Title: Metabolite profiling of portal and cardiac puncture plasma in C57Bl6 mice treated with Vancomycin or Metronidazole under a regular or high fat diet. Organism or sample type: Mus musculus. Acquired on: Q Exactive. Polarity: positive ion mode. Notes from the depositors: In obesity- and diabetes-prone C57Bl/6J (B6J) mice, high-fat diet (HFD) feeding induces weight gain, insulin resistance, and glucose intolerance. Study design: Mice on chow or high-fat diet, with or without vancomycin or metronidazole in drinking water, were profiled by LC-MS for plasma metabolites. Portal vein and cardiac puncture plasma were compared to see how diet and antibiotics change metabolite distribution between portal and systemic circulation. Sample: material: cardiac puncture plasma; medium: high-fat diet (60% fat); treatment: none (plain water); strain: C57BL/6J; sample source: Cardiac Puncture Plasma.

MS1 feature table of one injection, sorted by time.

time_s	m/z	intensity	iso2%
96	307.115	3.0e5	-
96	190.070	2.6e5	-
96	461.396	2.3e5	-
96	149.044	1.7e5	-
96	474.376	1.7e5	-
96	377.226	5.1e5	11
96	403.230	4.0e5	-
96	475.375	3.5e5	-
96	553.253	2.6e5	-
96	448.398	1.7e5	-
96	584.248	1.6e5	-
97	788.279	1.9e5	-
97	469.363	1.9e5	-
97	420.329	7.9e5	-
97	279.230	7.6e5	-
97	431.349	5.2e5	-
97	353.118	3.7e5	-
97	558.396	3.4e5	-
97	460.360	2.6e5	-
97	405.370	2.5e5	-
97	397.292	2.4e5	-
97	447.381	2.1e5	-
97	172.114	1.7e6	-
97	544.381	2.9e5	-
97	477.391	2.8e5	-
97	446.345	2.6e5	-
97	518.366	2.5e5	-
97	401.287	1.8e5	-
97	467.370	1.7e5	-
98	432.329	1.3e6	5
98	415.302	1.2e6	-
98	718.467	1.0e6	15
98	556.271	6.5e5	-
98	337.141	5.6e5	16
98	281.245	5.1e5	-
98	251.045	3.5e5	-
98	668.250	3.1e5	-
98	413.287	3.0e5	-
98	300.259	1.8e5	-
98	437.284	1.7e5	-
98	632.431	1.6e5	-
98	279.157	1.4e6	-
98	149.022	1.3e6	-
98	404.298	5.9e5	-
98	430.313	5.6e5	-
98	205.085	5.2e5	-
98	512.282	4.8e5	-
98	442.256	4.0e5	-
98	204.086	4.0e5	-
98	489.208	3.1e5	-
98	704.451	2.9e5	-
98	345.254	2.7e5	-
98	313.141	2.5e5	-
98	217.103	2.2e5	-
98	171.137	2.2e5	-
98	564.291	2.2e5	-
98	469.386	1.9e5	-
98	163.074	2.5e6	-
98	506.235	1.5e6	6
98	343.151	9.9e5	-
98	182.080	9.7e5	-
98	150.054	4.2e5	-
98	502.334	3.2e5	-
98	418.313	3.2e5	-
98	387.271	2.6e5	-
98	251.199	2.4e5	-
98	390.282	2.4e5	-
98	532.380	2.1e5	-
98	516.350	2.1e5	-
98	173.118	1.9e5	-
98	467.224	1.6e5	-
98	690.436	8.2e5	12
98	360.178	4.4e5	-
98	604.401	2.7e5	-
98	373.256	2.4e5	-
98	790.524	2.2e5	-
98	156.137	1.9e5	-
98	402.281	1.8e5	-
98	294.204	1.8e5	-
98	459.380	1.7e5	-
98	395.204	1.7e5	-
99	414.225	1.9e6	-
99	776.508	1.0e6	14
99	321.164	8.5e5	7
99	299.256	7.7e5	-
99	116.052	5.3e5	-
99	164.033	5.0e5	-
99	297.240	4.7e5	-
99	199.168	4.6e5	-
99	353.136	2.4e5	-
99	504.277	2.3e5	-
99	297.056	2.1e5	-
99	289.235	2.0e5	-
99	311.292	1.8e5	-
99	416.297	1.8e5	-
99	490.371	1.8e5	-
99	521.417	1.7e5	-
99	317.266	1.7e5	-
99	461.361	1.7e5	-
99	327.075	1.6e5	-
